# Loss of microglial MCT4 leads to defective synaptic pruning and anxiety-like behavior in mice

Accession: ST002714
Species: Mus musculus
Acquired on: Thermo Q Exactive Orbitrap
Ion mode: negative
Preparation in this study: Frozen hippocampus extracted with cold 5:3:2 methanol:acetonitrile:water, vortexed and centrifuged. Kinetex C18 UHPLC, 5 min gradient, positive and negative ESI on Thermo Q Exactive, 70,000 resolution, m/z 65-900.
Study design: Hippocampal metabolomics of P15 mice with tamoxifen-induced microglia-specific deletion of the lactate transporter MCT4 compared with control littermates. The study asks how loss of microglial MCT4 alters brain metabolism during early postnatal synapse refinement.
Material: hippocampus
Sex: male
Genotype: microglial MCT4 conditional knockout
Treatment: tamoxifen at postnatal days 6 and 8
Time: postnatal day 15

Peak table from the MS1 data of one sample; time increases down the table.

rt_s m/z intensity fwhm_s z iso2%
101 360.976 1.9e4 10 - -
101 165.931 1.4e4 14 - -
101 328.875 1.2e4 7 - -
101 100.963 1.2e4 5 - -
101 392.965 1.0e4 8 - -
101 217.012 8.4e3 48 - -
101 369.924 7.5e3 11 - -
101 202.995 7.2e3 16 - -
101 175.952 7.1e3 11 - -
101 276.919 6.8e3 10 - -
101 260.902 6.2e3 41 - -
101 340.896 5.7e3 8 - -
101 203.982 5.6e3 9 - -
101 114.979 5.5e3 3 - -
101 234.986 5.4e3 7 - -
101 254.997 4.8e3 5 - -
101 172.993 9.0e4 25 1 -
101 270.975 3.1e4 18 - -
101 202.025 2.0e4 27 - -
101 346.961 1.9e4 9 - -
101 379.947 1.8e4 8 - -
101 350.918 1.5e4 8 - -
101 242.943 1.4e4 7 - -
101 214.948 1.3e4 15 - -
101 290.934 1.3e4 11 - -
101 318.929 1.1e4 8 - -
101 393.962 1.1e4 9 - -
101 374.992 1.1e4 11 - -
101 309.905 1.1e4 10 - -
101 136.931 8.5e3 13 - -
101 325.912 8.4e3 10 - -
101 337.900 7.8e3 7 - -
101 370.922 6.7e3 10 - -
101 275.881 6.3e3 14 - -
101 164.045 6.2e3 3 - -
101 246.936 5.3e3 13 - -
101 188.962 5.2e3 6 - -
101 313.862 5.0e3 3 - -
101 104.927 4.9e3 11 - -
101 190.967 4.8e3 5 - -
101 147.920 4.7e3 9 - -
101 344.999 4.5e3 6 - -
102 156.990 8.0e4 9 - -
102 243.909 6.0e4 14 - -
102 157.086 5.9e4 7 - -
102 142.974 5.5e4 9 - -
102 90.932 5.4e4 17 - -
102 128.958 4.5e4 10 - -
102 164.020 4.2e4 2 - -
102 208.939 3.6e4 11 - -
102 215.128 3.4e4 2 - -
102 89.924 3.2e4 12 - -
102 364.933 1.8e4 7 - -
102 365.931 1.7e4 8 - -
102 288.947 1.6e4 11 - -
102 341.893 1.5e4 9 - -
102 351.915 1.4e4 7 - -
102 91.920 1.4e4 14 - -
102 355.909 1.3e4 8 - -
102 90.922 1.3e4 14 - -
102 356.907 1.3e4 7 - -
102 342.891 1.1e4 10 - -
102 327.878 1.1e4 7 - -
102 274.932 1.0e4 16 - -
102 199.918 1.0e4 15 - -
102 336.902 9.2e3 6 - -
102 216.994 8.0e3 8 - -
102 354.911 7.6e3 7 - -
102 219.851 6.1e3 9 - -
102 234.987 5.9e3 7 - -
102 366.928 5.6e3 6 - -
102 235.961 5.4e3 3 - -
102 234.963 5.4e3 10 - -
102 188.980 5.4e3 8 - -
102 352.913 5.1e3 5 - -
102 324.915 5.1e3 10 - -
102 304.958 4.9e3 10 - -
102 311.896 4.8e3 5 - -
102 149.936 4.7e4 12 - -
102 123.055 4.0e4 15 - -
102 160.934 3.9e4 7 1 -
102 192.928 2.9e4 8 - -
102 256.959 2.8e4 11 - -
102 92.927 2.1e4 15 - -
102 158.938 2.0e4 9 - -
102 120.055 2.0e4 23 - -
102 289.945 1.9e4 18 - -
102 130.991 1.8e4 2 - -
102 170.081 1.8e4 3 - -
102 108.922 1.7e4 16 - -
102 164.070 1.6e4 2 - -
102 130.040 1.5e4 12 - -
102 132.055 1.5e4 5 - -
102 215.011 1.5e4 4 - -
102 275.929 1.4e4 7 - -
102 194.923 1.3e4 8 - -
102 159.938 1.1e4 7 - -
102 317.976 1.1e4 11 - -
102 199.097 1.0e4 5 - -
102 107.035 1.0e4 6 - -
102 238.912 9.7e3 4 - -
102 190.975 8.7e3 15 - -
102 145.086 8.4e3 3 - -
102 120.922 7.8e3 22 - -
102 290.943 7.6e3 7 - -
102 229.108 6.3e3 3 - -
102 156.065 6.1e3 10 - -
102 121.914 5.9e3 7 - -
102 132.959 5.9e3 3 - -
102 145.051 5.9e3 3 - -
102 211.928 5.8e3 13 - -
102 343.889 5.2e3 6 - -
102 210.937 5.2e3 6 - -
102 210.931 4.7e3 4 - -
102 140.034 4.2e3 6 - -
102 171.066 4.2e3 4 - -
103 159.101 5.2e4 2 - -
103 193.926 4.2e4 10 - -
103 183.102 2.6e4 3 - -
103 133.051 1.8e4 3 - -
103 273.134 8.5e3 8 - -
103 243.123 6.2e3 3 - -
103 173.081 4.9e3 4 - -
103 229.144 3.4e4 2 - -
103 301.165 1.3e4 2 - -
103 116.933 1.3e4 2 - -
103 255.123 6.4e3 3 - -
103 164.949 4.7e3 8 - -
103 177.040 4.5e3 6 - -
104 187.097 1.2e4 8 - -
104 257.139 7.3e3 5 - -
104 136.990 5.0e3 6 - -
104 234.064 5.8e4 1 - -
104 173.117 5.1e4 3 - -
104 244.997 1.7e4 2 - -
104 96.976 8.0e3 3 - -
104 225.113 7.5e3 4 - -
105 241.573 9.2e4 2 - -
105 167.019 6.7e4 3 - -
105 315.181 4.6e4 2 - -
105 158.911 4.2e4 6 - -
105 159.083 2.1e4 3 - -
105 227.128 1.7e4 4 - -
105 193.090 1.3e4 3 - -
105 100.990 1.1e4 2 - -
105 228.040 9.5e3 2 - -
105 184.097 8.2e3 6 - -
105 249.077 1.0e5 2 2 -
105 241.144 7.3e4 2 - -
105 82.039 6.8e4 30 - -
105 213.025 5.5e4 3 - -
105 115.919 4.6e4 11 1 -
105 160.910 4.0e4 6 - -
105 303.145 3.9e4 1 - -
105 143.070 3.6e4 52 - -
105 235.100 2.7e4 5 - -
105 185.081 2.1e4 2 - -
105 237.116 1.6e4 5 - -
105 115.002 1.3e4 6 - -
105 120.019 1.2e4 2 - -
105 161.045 9.8e3 2 - -
105 247.137 9.0e3 2 - -
105 197.117 8.4e3 3 - -
105 159.047 8.3e3 3 - -
105 186.121 6.9e3 2 - -
105 139.039 6.5e3 8 - -
105 123.044 6.2e3 7 - -
106 140.985 6.9e4 57 - -
106 93.000 2.6e4 7 - -
106 84.008 2.3e4 9 - -
106 144.922 1.9e4 11 - -
106 253.111 1.2e4 2 - -
106 137.023 1.2e4 4 - -
106 305.032 9.8e3 3 - -
106 172.039 9.7e3 3 - -
106 111.044 7.0e3 4 - -
106 143.020 6.0e3 7 - -
106 129.054 6.9e4 21 - -
106 157.068 6.2e4 4 - -
106 199.133 4.8e4 2 - -
106 134.893 3.9e4 5 - -
106 369.228 3.6e4 2 - -
106 161.063 3.2e4 3 - -
106 142.019 3.1e4 11 - -
106 177.094 1.9e4 4 - -
106 261.059 1.6e4 4 - -
106 209.110 1.3e4 10 - -
106 136.890 1.3e4 5 - -
106 201.076 1.2e4 5 - -
106 125.059 1.1e4 16 - -
106 221.085 1.1e4 2 - -
106 102.955 1.1e4 9 - -
106 131.070 1.1e4 15 - -
106 353.070 8.1e3 4 - -
106 169.122 6.5e3 3 - -
106 126.055 6.1e3 21 - -
106 122.974 6.0e3 4 - -
107 245.150 6.1e4 1 - -
107 199.144 5.3e4 1 - -
107 259.166 5.2e4 1 - -
107 249.153 4.5e4 2 - -
107 241.057 4.1e4 2 - -
107 163.078 3.3e4 4 - -
107 243.018 8.8e3 2 - -
107 187.133 7.2e4 2 - -
107 243.160 6.4e4 2 - -
107 339.002 3.3e4 4 - -
107 185.154 1.8e4 26 - -
107 211.133 1.6e4 4 - -
107 225.007 1.1e4 2 - -
107 138.018 8.4e3 2 - -
107 167.070 7.4e3 7 - -
107 145.086 7.3e3 4 - -
107 114.935 6.8e4 6 - -
107 307.065 5.9e4 5 - -
107 146.023 5.7e4 4 - -
107 223.100 5.7e4 5 - -
107 114.933 4.5e4 58 - -
107 116.933 4.1e4 3 - -
107 321.080 4.0e4 4 - -
107 171.138 3.7e4 33 - -
107 369.035 3.1e4 7 - -
107 128.003 1.6e4 10 - -
107 278.050 1.6e4 4 - -
107 199.169 1.5e4 23 - -
107 139.075 1.4e4 3 - -
107 408.990 1.2e4 7 - -
107 367.085 1.1e4 5 - -
107 141.054 1.1e4 11 - -
107 255.160 1.0e4 3 - -
107 424.004 9.7e3 4 - -
107 165.055 8.2e3 6 - -
107 122.023 8.0e3 18 - -
108 363.060 7.8e4 3 1 -
108 377.076 7.4e4 3 1 -
108 76.968 6.3e4 7 - -
108 118.925 4.9e4 6 - -
108 175.079 4.4e4 4 - -
108 276.053 3.8e4 4 - -
108 162.099 3.5e4 5 - -
108 213.149 3.2e4 2 - -
108 367.031 3.0e4 4 - -
108 353.031 2.3e4 3 - -
108 127.039 2.1e4 24 - -
108 209.085 1.8e4 5 - -
108 99.044 1.5e4 43 - -
108 381.102 1.3e4 4 - -
108 126.904 1.2e4 7 - -
108 74.775 1.2e4 5 - -
108 134.951 1.1e4 3 - -
108 71.271 1.1e4 4 - -
108 227.201 9.9e3 12 - -
108 157.049 9.3e3 6 - -
108 219.087 9.0e3 2 - -
108 317.160 7.2e3 4 - -
108 673.410 8.8e4 1 - -
108 345.049 7.8e4 10 1 -
108 185.117 7.0e4 6 - -
108 343.139 6.5e4 2 - -
108 357.155 6.4e4 2 - -
108 267.072 6.2e4 4 - -
108 152.967 5.5e4 6 - -
108 223.045 3.1e4 4 - -
108 503.108 3.1e4 3 1 -
108 201.149 2.1e4 5 - -
108 242.985 2.0e4 13 - -
108 253.144 2.0e4 2 - -
108 201.113 1.9e4 5 - -
108 381.047 1.8e4 4 - -
108 436.988 1.7e4 2 - -
108 134.955 1.6e4 4 - -
108 265.093 1.3e4 6 - -
108 279.048 1.3e4 5 - -
108 361.062 1.2e4 7 - -
108 269.175 1.1e4 3 - -
108 219.175 1.1e4 45 - -
108 215.092 1.0e4 16 - -
108 142.050 8.9e3 12 - -
108 128.052 8.7e3 15 - -
108 205.106 8.6e3 4 - -
109 222.065 6.3e4 6 - -
109 281.088 4.6e4 6 - -
109 297.065 4.2e4 8 - -
109 155.070 1.7e4 10 - -
109 375.042 1.3e4 3 - -
109 158.126 1.1e4 16 - -
109 331.972 1.0e4 5 - -
109 304.070 1.0e4 5 - -
109 159.065 7.8e3 9 - -
109 162.018 6.7e3 2 - -
109 295.137 2.6e4 2 - -
109 307.052 2.2e4 5 - -
109 321.068 1.9e4 7 - -
109 100.932 1.8e4 10 - -
109 409.988 1.5e4 6 - -
109 164.926 1.3e4 15 - -
109 188.010 1.2e4 4 - -
109 113.059 1.0e4 20 - -
109 132.943 8.6e3 5 - -
110 238.968 1.0e5 6 - -
110 357.013 9.5e4 5 1 35
110 176.969 9.1e4 6 - -
110 342.998 7.2e4 5 1 21
110 239.067 6.7e4 7 - -
110 383.051 5.8e4 5 1 -
110 397.066 5.4e4 5 1 -
110 220.996 4.7e4 7 - -
110 130.963 4.1e4 4 - -
110 174.055 4.0e4 2 - -
110 323.030 3.7e4 5 - -
110 337.045 3.5e4 5 - -
110 360.976 3.3e4 4 - -
110 206.979 3.1e4 4 - -
110 365.931 3.0e4 4 - -
110 240.968 2.9e4 4 - -
110 222.961 2.9e4 5 - -
110 332.945 2.9e4 4 - -
110 346.960 2.8e4 4 - -
110 374.992 2.8e4 3 - -
110 350.918 2.6e4 4 - -
110 392.965 2.6e4 3 - -
110 135.044 2.3e4 4 - -
110 119.961 2.2e4 5 - -
110 178.970 2.2e4 6 - -
110 162.953 2.0e4 7 - -
110 518.069 2.0e4 4 - -
110 336.902 1.8e4 4 - -
110 356.907 1.8e4 3 - -
110 176.959 1.6e4 4 - -
110 178.942 1.6e4 8 - -
110 227.165 1.5e4 6 - -
110 318.929 1.5e4 4 - -
110 175.957 1.4e4 7 - -
110 366.928 1.3e4 3 - -
110 147.920 1.2e4 2 - -
110 234.988 1.2e4 5 - -
110 328.876 1.1e4 5 - -
110 107.925 9.1e3 6 - -
110 323.884 8.9e3 3 - -
110 123.044 7.5e3 4 - -
110 323.046 6.4e3 3 - -
110 351.217 6.1e4 2 - -
110 378.949 3.2e4 4 - -
110 283.137 3.1e4 2 - -
110 393.962 2.6e4 3 - -
110 351.915 2.5e4 4 - -
110 132.959 1.7e4 5 - -
110 161.936 1.4e4 4 - -
110 485.974 1.4e4 2 - -
110 342.891 1.3e4 4 - -
110 370.923 1.2e4 3 - -
110 517.962 1.1e4 2 - -
110 256.926 8.0e3 6 - -
110 104.927 7.6e3 5 - -
111 302.963 1.7e4 7 - -
111 499.990 1.5e4 3 - -
111 380.944 1.3e4 4 - -
111 501.004 1.2e4 2 - -
111 352.913 1.0e4 4 - -
111 368.927 9.9e3 2 - -
111 117.946 9.2e3 2 - -
111 379.946 3.0e4 4 - -
111 364.933 2.9e4 4 - -
111 191.983 2.5e4 5 - -
111 102.932 2.0e4 8 - -
111 211.046 2.0e4 2 - -
111 317.976 1.6e4 6 - -
111 192.958 1.0e4 7 - -
111 514.021 8.7e3 3 - -
111 190.985 7.1e3 2 - -
111 324.044 9.5e4 6 - -
111 135.944 8.0e4 9 - -
111 225.061 6.4e4 2 - -
111 309.153 4.2e4 2 - -
111 310.029 2.9e4 6 - -
111 146.922 2.4e4 18 - -
111 303.961 2.3e4 5 - -
111 178.947 2.0e4 6 - -
111 204.991 1.9e4 6 - -
111 141.091 1.8e4 10 - -
111 316.978 1.6e4 4 - -
111 500.006 1.5e4 4 - -
111 327.878 1.5e4 4 - -
111 175.951 1.4e4 4 - -
111 485.990 1.3e4 5 - -
111 486.988 1.2e4 4 - -
111 91.920 1.2e4 6 - -
111 233.866 1.0e4 3 - -
111 235.961 1.0e4 5 - -
111 216.994 9.7e3 2 - -
111 119.016 8.5e3 6 - -
111 117.054 8.2e3 5 - -
111 401.898 8.1e3 3 - -
111 190.975 8.0e3 5 - -
111 471.975 7.8e3 3 - -
111 261.025 7.5e3 11 - -
111 326.880 7.0e3 3 - -
111 213.185 6.5e3 8 - -
112 253.093 6.4e4 9 - -
112 125.899 5.7e4 7 - -
